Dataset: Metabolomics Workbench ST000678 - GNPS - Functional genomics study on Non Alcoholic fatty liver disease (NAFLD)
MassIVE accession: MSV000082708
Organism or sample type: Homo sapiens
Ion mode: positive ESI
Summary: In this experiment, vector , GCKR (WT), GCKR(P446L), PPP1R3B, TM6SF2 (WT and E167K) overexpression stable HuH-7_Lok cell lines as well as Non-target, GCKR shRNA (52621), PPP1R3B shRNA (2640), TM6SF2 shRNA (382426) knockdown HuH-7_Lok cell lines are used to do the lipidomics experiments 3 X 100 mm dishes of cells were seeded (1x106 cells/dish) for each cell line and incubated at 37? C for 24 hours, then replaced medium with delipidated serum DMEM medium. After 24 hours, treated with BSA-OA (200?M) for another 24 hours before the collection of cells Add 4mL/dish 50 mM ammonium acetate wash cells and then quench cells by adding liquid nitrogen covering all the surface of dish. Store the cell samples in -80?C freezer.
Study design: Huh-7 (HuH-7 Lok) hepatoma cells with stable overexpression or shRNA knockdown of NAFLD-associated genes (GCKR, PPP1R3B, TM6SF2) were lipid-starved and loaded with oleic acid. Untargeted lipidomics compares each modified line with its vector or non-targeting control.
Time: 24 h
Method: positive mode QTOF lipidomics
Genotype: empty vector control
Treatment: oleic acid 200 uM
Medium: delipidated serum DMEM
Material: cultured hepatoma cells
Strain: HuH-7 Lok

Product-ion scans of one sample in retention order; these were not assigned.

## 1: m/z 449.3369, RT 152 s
strong (>30%): 59.0624 449.3371
medium (5-30%): 389.2345
weak (<5%): 171.1111 171.1454 307.2314 329.2000 345.2276 366.2010 431.3308

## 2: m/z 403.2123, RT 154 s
strong (>30%): 403.2113
medium (5-30%): 59.0623 321.2095 343.1944 368.3055
weak (<5%): 81.0678 88.1131 125.1115 345.2085 362.2259 385.3197 386.3009 386.3203 386.3398

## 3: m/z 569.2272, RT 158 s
strong (>30%): 569.2288
weak (<5%): 509.2128

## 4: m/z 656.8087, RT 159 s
strong (>30%): 583.2460 637.3031 639.3096
medium (5-30%): 525.1815 527.1853 581.2390 582.2448 640.3101 654.3310 656.8068
weak (<5%): 526.1833 584.2499 638.3090

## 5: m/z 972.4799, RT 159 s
strong (>30%): 637.3033 654.3303
medium (5-30%): 581.2420 638.3113 655.3348 972.4785
weak (<5%): 525.1788

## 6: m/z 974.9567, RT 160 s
strong (>30%): 637.3041 659.2863 974.9565
medium (5-30%): 581.2415 638.3098 639.3078 654.3311 660.2868
weak (<5%): 640.3112 655.3349 966.4439

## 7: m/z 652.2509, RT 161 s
strong (>30%): 635.2945
medium (5-30%): 637.3041 644.3176
weak (<5%): 184.0727

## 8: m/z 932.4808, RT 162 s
strong (>30%): 637.3057 654.3312
medium (5-30%): 581.2396 932.4814

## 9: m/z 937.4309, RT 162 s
strong (>30%): 301.1406 659.2880 937.4377

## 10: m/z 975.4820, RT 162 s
strong (>30%): 637.3030 638.3062 659.2842 660.2846
medium (5-30%): 581.2437 582.2404 654.3328 655.3336
weak (<5%): 966.9379

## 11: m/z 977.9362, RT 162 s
strong (>30%): 659.2859 660.2900 977.9377
weak (<5%): 659.8113

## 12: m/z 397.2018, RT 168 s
strong (>30%): 119.0857 263.1266
medium (5-30%): 59.0629 88.1131 119.0294 133.0620 135.0782 149.0257 256.9655 323.2246 336.8976 337.1707 367.2925 379.2381

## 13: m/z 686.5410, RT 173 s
strong (>30%): 686.5375
medium (5-30%): 149.0227 279.1591 391.2876 669.3398 669.5061
weak (<5%): 133.0891 167.0308 205.0842 299.2990 408.3014 613.2709 669.3033 669.4618

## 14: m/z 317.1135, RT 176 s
strong (>30%): 317.1158
medium (5-30%): 256.9657
weak (<5%): 59.0596 88.1166 98.9750 128.9509 197.0577 254.9850 257.2601 264.2427 282.2529 300.1570 300.2585

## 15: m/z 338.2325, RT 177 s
strong (>30%): 59.0630
medium (5-30%): 60.0645 60.0829 149.0245 279.1540
weak (<5%): 84.0851 101.0580 280.0970

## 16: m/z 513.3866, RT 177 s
strong (>30%): 321.2008 453.2000 455.2652 477.2509 496.2679 504.8821
medium (5-30%): 133.0869 177.1167 379.1650 379.2747 403.2179 453.1858 496.4049 504.8573

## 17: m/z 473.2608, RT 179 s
strong (>30%): 473.2650
medium (5-30%): 59.0630 88.1138
weak (<5%): 128.9486 199.1008 281.0590 301.1419 322.9760 410.9349 413.0363 415.2725

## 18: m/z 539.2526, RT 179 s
strong (>30%): 539.2596
medium (5-30%): 159.0827 231.0760 261.1129 461.2712 479.2650
weak (<5%): 91.0545 175.0157 330.9192 373.0890 477.2443 479.2429 480.2677 483.2153

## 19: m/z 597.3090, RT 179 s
strong (>30%): 597.3082
medium (5-30%): 59.0631
weak (<5%): 219.1855 319.1510 319.1774 319.2166 319.2306 410.9764 455.1442 463.1283 535.2117 537.1580 537.2012 537.3183

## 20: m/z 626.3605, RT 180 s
strong (>30%): 626.3582
medium (5-30%): 88.1147 184.0711
weak (<5%): 71.0968 88.1255 104.1063 271.1867 283.2637 297.1154 434.2619 595.4826

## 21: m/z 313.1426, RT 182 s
strong (>30%): 91.0548 149.0227 313.1462
medium (5-30%): 205.0864
weak (<5%): 239.0659 296.1936

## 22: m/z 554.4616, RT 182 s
strong (>30%): 355.0695 371.1007
medium (5-30%): 207.0317 223.0627 266.9979 281.0516 297.0825 420.1843 537.1511 537.4354 554.4626
weak (<5%): 519.1366

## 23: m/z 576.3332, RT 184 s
strong (>30%): 531.2712 576.3295
medium (5-30%): 119.0857 263.1279 280.1532 397.2092 411.1794
weak (<5%): 205.0795 206.0954 263.1491 279.1584 281.1747

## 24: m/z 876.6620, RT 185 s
strong (>30%): 876.6596
medium (5-30%): 577.5193 603.5405
weak (<5%): 313.3146 357.3367 576.5028 603.5099 605.5494 635.3729 859.6326

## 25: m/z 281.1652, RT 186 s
strong (>30%): 149.0227 150.0257 151.0276
medium (5-30%): 205.0846 206.0897 207.0911 281.1665
weak (<5%): 121.0270 122.0308 123.0324

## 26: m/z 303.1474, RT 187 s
strong (>30%): 303.1467
medium (5-30%): 286.1742
weak (<5%): 59.0647 59.0747 67.0548 122.1052 128.9534 144.9274 198.8977 261.1284 261.1773 267.1507 285.2939 286.1406

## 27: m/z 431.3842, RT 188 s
strong (>30%): 59.0650 153.0654 414.3283
medium (5-30%): 59.0585 88.1109 123.0420 149.0303 153.1313 209.1493 301.1470 371.0596

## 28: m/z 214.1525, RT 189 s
strong (>30%): 127.0860 155.0822 197.1275
medium (5-30%): 85.0400 112.9631 113.0346 113.9538 130.0459 151.1090 172.1503 172.9872 179.1365 196.0727 198.1285

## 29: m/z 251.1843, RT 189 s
strong (>30%): 149.0232
medium (5-30%): 59.0508 102.1336 177.0608 191.0693
weak (<5%): 149.0604 168.1168 209.1042 233.1613

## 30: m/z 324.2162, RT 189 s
strong (>30%): 149.0230 279.1579 324.2161
medium (5-30%): 205.0831 223.1057
weak (<5%): 181.0573 282.1829 307.1649 307.2326

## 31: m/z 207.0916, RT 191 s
strong (>30%): 67.0533 151.0230 178.1423

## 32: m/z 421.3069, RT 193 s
strong (>30%): 59.0628 309.2084 338.1977 339.2056 403.3490
medium (5-30%): 231.0147 298.0034 323.2355 326.0461 337.1965 339.2239 361.1486 386.3407 404.1407

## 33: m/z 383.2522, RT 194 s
strong (>30%): 323.2252 383.2517
medium (5-30%): 301.1394
weak (<5%): 324.2278

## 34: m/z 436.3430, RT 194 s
strong (>30%): 149.0213 391.2828 436.3457
medium (5-30%): 217.0450 279.1607 353.1970 377.1204 377.1430 383.3481 395.1318 401.3327 419.3218 419.3474 419.3654

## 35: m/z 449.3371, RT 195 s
strong (>30%): 59.0621 367.2809 389.2552 449.3362
medium (5-30%): 104.9924 307.2471
weak (<5%): 307.2598 315.2302 405.2606 407.2560 408.3415

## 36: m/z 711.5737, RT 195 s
strong (>30%): 367.2807
medium (5-30%): 651.5446 711.5687

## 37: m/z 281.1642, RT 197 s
strong (>30%): 149.0225 150.0264 151.0280 281.1655
medium (5-30%): 206.0883 207.0902
weak (<5%): 121.0283 122.0351 123.0312 205.0857

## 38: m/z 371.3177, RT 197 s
strong (>30%): 59.0625 129.0531 330.2450
medium (5-30%): 71.0893 101.0581 111.0478 241.1839 259.1813 259.1994 329.2308 329.2609 354.2299 354.3451 355.0871

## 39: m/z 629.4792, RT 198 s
strong (>30%): 629.4774
medium (5-30%): 351.1071 569.1421
weak (<5%): 301.1336 302.1350 345.2124 351.1816 351.2886 372.0963 413.2618 465.2741 547.1765 569.2280 569.3239

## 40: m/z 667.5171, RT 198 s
strong (>30%): 309.2008 323.2262 607.4924 667.5175
medium (5-30%): 129.0584 301.1385 323.2489 329.2385 372.3273 607.1259 607.2216 607.5284 607.5376

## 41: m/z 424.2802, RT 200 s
strong (>30%): 323.2269 424.2815
medium (5-30%): 237.1490 239.1521 383.2448 383.2812 407.3319
weak (<5%): 133.0837 266.1480

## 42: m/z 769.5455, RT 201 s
strong (>30%): 769.5498
medium (5-30%): 628.5525
weak (<5%): 59.0642 133.0814 157.1316 177.1093 341.3346 491.3556 586.4599 627.5336 628.5204 752.4385 752.4927 761.0646

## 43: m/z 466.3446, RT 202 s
strong (>30%): 59.0630 408.2936 466.3432
weak (<5%): 136.0423 406.2293 408.3309

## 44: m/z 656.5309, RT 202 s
strong (>30%): 639.3235
medium (5-30%): 583.2754 656.5272

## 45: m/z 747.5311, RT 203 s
strong (>30%): 747.5295
medium (5-30%): 111.0912 739.0276
weak (<5%): 133.0843 184.0681 184.0737 319.1415 339.2879 408.2816 413.2672 469.2812 618.3247 643.4028 730.4742

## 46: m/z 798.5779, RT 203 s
strong (>30%): 408.2921
medium (5-30%): 136.0421 391.2835 798.5768

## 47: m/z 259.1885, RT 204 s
strong (>30%): 98.9746 158.0120
medium (5-30%): 180.9763 199.0235 199.0345 199.1440 200.1287 218.0293 242.1433
weak (<5%): 140.0009 142.0802 218.0480

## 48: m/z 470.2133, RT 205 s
strong (>30%): 335.1791 470.2124
medium (5-30%): 337.1951 349.2401 350.2450 410.2558
weak (<5%): 100.1108 148.9154 198.0446 199.0502 247.1455 369.1251 411.1759 453.2323

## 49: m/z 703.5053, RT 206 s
strong (>30%): 703.5054
medium (5-30%): 643.3140 662.2911 662.3126 694.9966
weak (<5%): 89.0577 133.0853 177.1099 221.1317 301.1458 309.1895 425.3194 643.2971 661.3304

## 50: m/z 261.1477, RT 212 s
strong (>30%): 98.9762 159.9986
medium (5-30%): 99.9791 140.0032 141.0035 158.9960 159.0356 160.0335 200.0578 201.0302 201.0663 220.0662 243.1182 244.1445

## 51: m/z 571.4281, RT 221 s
strong (>30%): 571.4277
medium (5-30%): 413.2661 562.9146
weak (<5%): 89.0589 133.0845 177.1121 221.1402 265.1625 301.1428 341.3419 355.7980 385.3630 436.7703 554.4003

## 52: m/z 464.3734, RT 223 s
strong (>30%): 74.0980 423.3248 447.2865
medium (5-30%): 88.1142 181.0260
weak (<5%): 429.0897 445.8552

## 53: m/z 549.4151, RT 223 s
strong (>30%): 489.2547 540.9005 549.4146
medium (5-30%): 133.0877 317.1063 377.1277
weak (<5%): 89.0600 177.1097 204.9807 273.1159 385.3588 490.2434 532.2700 532.3994

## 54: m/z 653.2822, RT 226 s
strong (>30%): 653.2820
medium (5-30%): 541.1636 597.2145 636.3220
weak (<5%): 262.9780 329.0959 409.0581 413.2692 485.0887 533.3139 580.2689 590.9938 593.3380 636.3485

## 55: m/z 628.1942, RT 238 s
strong (>30%): 355.0690 371.1005 628.1937
medium (5-30%): 207.0307 223.0627 266.9991 281.0510 297.0817 341.0175 429.0886 445.1206 593.1549 611.1722
weak (<5%): 241.0728

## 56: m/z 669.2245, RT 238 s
strong (>30%): 669.2241
medium (5-30%): 59.0628 413.2567
weak (<5%): 279.0959 279.1879 301.1367 391.1579 442.9032 502.8751 547.1646 608.9176 624.9429 625.2853 652.4882

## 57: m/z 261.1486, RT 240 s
strong (>30%): 98.9756 99.9788 158.9959
medium (5-30%): 140.0039 141.0035 149.0225 160.0009 160.0420 178.0572 201.0294 201.0632 220.0645 226.1699 244.1272

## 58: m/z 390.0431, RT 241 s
strong (>30%): 129.0548 373.3230
medium (5-30%): 101.0634 130.0573 131.0603 149.0244 167.0300 242.1795 279.1536 349.0594 355.2794 371.3274 372.3107 372.3282

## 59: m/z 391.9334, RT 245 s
strong (>30%): 149.0226 150.0259
medium (5-30%): 167.0334 279.1589 280.1623
weak (<5%): 71.0871 168.0367

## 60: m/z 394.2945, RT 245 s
strong (>30%): 149.0229 150.0258 151.0279 152.0306 394.2901
medium (5-30%): 167.0332 168.0372 169.0386 170.0407 281.1632 282.1676
weak (<5%): 72.0903 113.1319 280.1601

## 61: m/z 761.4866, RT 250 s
strong (>30%): 219.1735 761.4815
medium (5-30%): 744.4559
weak (<5%): 179.1058 184.0726 688.3956

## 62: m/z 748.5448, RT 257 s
strong (>30%): 748.5490
medium (5-30%): 184.0726 730.5374

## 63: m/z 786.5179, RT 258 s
strong (>30%): 786.5224
medium (5-30%): 184.0734
weak (<5%): 59.0632 396.2854 396.3061 601.5096 601.5322 603.4733 664.7948 724.8225 727.4370 728.5168 768.5083 768.5468

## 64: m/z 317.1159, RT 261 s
strong (>30%): 317.1147
medium (5-30%): 256.8921 256.9616
weak (<5%): 59.0651 88.1147 98.9740 128.9506 196.9197 197.0490 246.2445 258.2499 263.2479 282.2489 300.2560

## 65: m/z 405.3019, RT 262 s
strong (>30%): 149.0224
medium (5-30%): 57.0742 71.0870 113.1329 167.0359 257.0435 261.1551 275.1613 322.2312 344.9119 370.2780 387.3526 388.1628 388.3463

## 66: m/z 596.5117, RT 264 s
strong (>30%): 579.4818 596.5071
weak (<5%): 89.0608 133.0855 177.1090 245.2259 263.2379 297.3167 317.1125 318.1289 327.2068 385.3555 561.4427 561.4730

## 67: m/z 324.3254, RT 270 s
strong (>30%): 324.3262
medium (5-30%): 149.0233 205.0855 279.1588
weak (<5%): 86.0993 139.0115 181.0619 223.1091 241.1245 241.1736 264.1592 279.0936 282.1807 307.2031

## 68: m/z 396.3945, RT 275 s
strong (>30%): 59.0635 396.3929
medium (5-30%): 118.1240 295.1895 379.3191 379.3628
weak (<5%): 88.1135 118.0884 295.1621 336.1965 338.1986 338.3475 351.3434 378.3136

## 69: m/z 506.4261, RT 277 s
strong (>30%): 88.1133 506.4198
medium (5-30%): 377.0870 377.1818 433.1503 433.2712 489.2220 489.3123
weak (<5%): 147.0218 321.0329 321.1145 377.1107 433.2334 433.2498

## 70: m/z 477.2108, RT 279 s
strong (>30%): 59.0627 335.1767 361.0938 417.1573
medium (5-30%): 215.1418 223.0507 271.2035 279.1134 305.0319 477.2119
weak (<5%): 213.1648 243.1736

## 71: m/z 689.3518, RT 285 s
strong (>30%): 689.3464
medium (5-30%): 69.0457 629.3260
weak (<5%): 184.0734 621.2967 627.3172 628.3217 629.3727 672.4793 672.5159

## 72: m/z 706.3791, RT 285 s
strong (>30%): 706.3732
medium (5-30%): 86.0720 184.0718 311.2600 357.0709 359.0741 372.0992 373.0979 433.0742 448.1100 449.1090 547.4765 565.5056 621.3163

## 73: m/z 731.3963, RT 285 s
strong (>30%): 111.0920 731.3937
medium (5-30%): 184.0705 643.2882 713.5006
weak (<5%): 111.0576 572.4736 590.4961 590.5281 671.4275 673.5155

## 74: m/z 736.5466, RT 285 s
strong (>30%): 736.5379
medium (5-30%): 116.1444 184.0724
weak (<5%): 115.0883 116.0304 116.1112 339.2975 496.3219 496.3452 621.3018 622.2863 623.3010 623.3251 719.4792

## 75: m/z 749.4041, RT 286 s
strong (>30%): 129.1021 184.0731 749.4065
medium (5-30%): 87.0558 185.0766 643.2924 731.5352 731.5546
weak (<5%): 494.3131 495.3210 621.3027 747.1755 747.1992

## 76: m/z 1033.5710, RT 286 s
strong (>30%): 413.2650 643.2906 1033.5707

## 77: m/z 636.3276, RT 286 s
strong (>30%): 184.0717 576.1641 619.2775 619.3123 619.3819 621.3071
medium (5-30%): 265.0965 495.4281 495.4501 522.9622 619.4434

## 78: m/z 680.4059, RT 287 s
strong (>30%): 59.0632 621.3126
medium (5-30%): 60.0655 509.1863 565.2478 678.1960
weak (<5%): 622.3154

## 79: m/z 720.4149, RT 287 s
strong (>30%): 720.4117
medium (5-30%): 100.1149 184.0733 621.3088
weak (<5%): 99.0947 185.0726 301.1338 302.1503 441.3011 442.2973 605.5518 621.3523 702.5512 702.5759

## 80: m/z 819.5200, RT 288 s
strong (>30%): 184.0720 337.2766 385.2750 429.2409 801.5632 819.5095
medium (5-30%): 185.0788 199.1765 746.4507 783.5033 785.5770 801.5061 801.6280 802.5092

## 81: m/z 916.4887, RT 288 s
strong (>30%): 621.3089 638.3353
medium (5-30%): 509.1827 565.2499

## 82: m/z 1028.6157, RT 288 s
strong (>30%): 621.3093 638.3351
medium (5-30%): 509.1821 565.2444 1028.6125

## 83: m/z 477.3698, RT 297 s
strong (>30%): 477.3683
medium (5-30%): 59.0627
weak (<5%): 86.0742 381.3435 399.3705 417.1621 436.3210 460.2851 460.3237

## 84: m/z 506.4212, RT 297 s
strong (>30%): 88.1124 506.4250
medium (5-30%): 321.1176 377.1882 489.3127
weak (<5%): 88.0778 102.1266 428.3929 433.2406

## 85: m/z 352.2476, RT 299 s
strong (>30%): 74.0979 352.2464
medium (5-30%): 181.1004 269.1616 310.1894 335.2521
weak (<5%): 84.0825 195.1308 335.1267 335.2921 335.3082 335.3270

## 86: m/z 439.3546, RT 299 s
strong (>30%): 439.3581
weak (<5%): 59.0653 88.1156 123.0843 286.1767 398.3004 421.4419

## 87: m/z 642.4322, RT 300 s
strong (>30%): 625.4105
medium (5-30%): 105.0700 308.1951 335.2609 467.3800 582.2645
weak (<5%): 105.0798 385.2919 505.3397 589.4728 607.4076 625.3323

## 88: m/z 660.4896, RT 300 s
strong (>30%): 660.4930
medium (5-30%): 184.0727 519.4401
weak (<5%): 658.4168

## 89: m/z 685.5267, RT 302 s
strong (>30%): 502.4581 626.4162 626.4462 644.2811
medium (5-30%): 146.9871 480.4535 496.4395 544.4514 625.4095 626.4834 644.2596 644.2987 644.3278 668.5485

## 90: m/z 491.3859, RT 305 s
strong (>30%): 491.3844
medium (5-30%): 59.0626 101.1078
weak (<5%): 55.0598 100.1091 101.0686 255.0418 474.2943

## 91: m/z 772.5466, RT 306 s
strong (>30%): 772.5424
medium (5-30%): 589.4797 713.4695
weak (<5%): 146.9794 184.0726 313.2746 589.5135 697.5117 698.5263 714.5071 754.5253 754.5607 755.5960
